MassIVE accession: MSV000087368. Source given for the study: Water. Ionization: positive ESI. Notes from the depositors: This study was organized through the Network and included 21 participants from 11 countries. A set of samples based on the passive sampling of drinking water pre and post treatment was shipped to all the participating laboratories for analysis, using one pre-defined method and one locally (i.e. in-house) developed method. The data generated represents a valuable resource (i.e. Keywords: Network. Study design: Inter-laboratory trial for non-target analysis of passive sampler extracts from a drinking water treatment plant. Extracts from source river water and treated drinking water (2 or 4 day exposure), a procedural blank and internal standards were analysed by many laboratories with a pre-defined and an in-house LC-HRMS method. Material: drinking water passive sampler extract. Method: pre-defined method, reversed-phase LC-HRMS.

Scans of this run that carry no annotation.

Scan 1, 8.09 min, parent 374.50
Mass | height
71.034 | 15
88.062 | 15
91.051 | 15
105.088 | 6
177.041 | 25
179.038 | 27
181.032 | 8
262.093 | 19
353.142 | 100
354.147 | 29

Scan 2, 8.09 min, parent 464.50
Mass | height
88.062 | 24
177.041 | 100
179.040 | 84
181.034 | 34
283.048 | 26
285.042 | 36
287.037 | 18
287.044 | 18
338.047 | 25
340.046 | 26

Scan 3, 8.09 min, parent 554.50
Mass | height
177.043 | 62
179.040 | 71
283.055 | 29
285.042 | 74
287.039 | 40
336.053 | 45
338.052 | 100
340.044 | 90
391.050 | 32
393.050 | 34

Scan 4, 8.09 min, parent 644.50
Mass | height
177.043 | 34
179.040 | 36
285.042 | 45
336.050 | 41
338.047 | 100
339.043 | 44
340.041 | 79
391.053 | 37
393.053 | 42
446.046 | 40

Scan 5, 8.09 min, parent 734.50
Mass | height
336.050 | 57
338.049 | 100
340.044 | 83
342.042 | 38
391.050 | 58
393.047 | 56
393.056 | 37
444.055 | 55
446.049 | 61
448.047 | 41

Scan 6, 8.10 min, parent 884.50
Mass | height
445.051 | 55
446.058 | 53
472.554 | 48
499.052 | 47
551.054 | 64
552.057 | 100
553.059 | 97
554.054 | 78
605.059 | 52
606.073 | 49

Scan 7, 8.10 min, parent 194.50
Mass | height
65.036 | 6
72.041 | 8
91.053 | 72
92.054 | 4
92.058 | 5
100.075 | 4
119.047 | 100
120.049 | 9
192.137 | 26

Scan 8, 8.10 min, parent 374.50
Mass | height
71.033 | 19
88.062 | 16
90.058 | 8
91.053 | 14
177.043 | 26
179.040 | 28
181.032 | 8
262.091 | 17
353.145 | 100
354.147 | 24

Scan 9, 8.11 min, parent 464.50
Mass | height
177.041 | 100
179.040 | 99
181.036 | 30
232.045 | 19
283.045 | 29
285.045 | 39
287.041 | 22
336.058 | 17
338.049 | 30
340.044 | 24

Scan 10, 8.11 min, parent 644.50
Mass | height
177.039 | 38
285.045 | 54
287.041 | 38
337.049 | 36
338.047 | 100
339.046 | 56
340.041 | 64
391.051 | 37
392.050 | 41
393.053 | 42

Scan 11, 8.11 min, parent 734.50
Mass | height
285.045 | 43
336.050 | 64
338.047 | 100
340.044 | 86
342.042 | 38
391.053 | 55
393.047 | 46
444.052 | 44
446.049 | 52
446.055 | 50

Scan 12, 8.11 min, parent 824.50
Mass | height
338.044 | 52
391.048 | 52
444.052 | 83
446.058 | 80
497.057 | 88
499.053 | 100
501.052 | 68
550.054 | 43
552.058 | 52
605.063 | 60
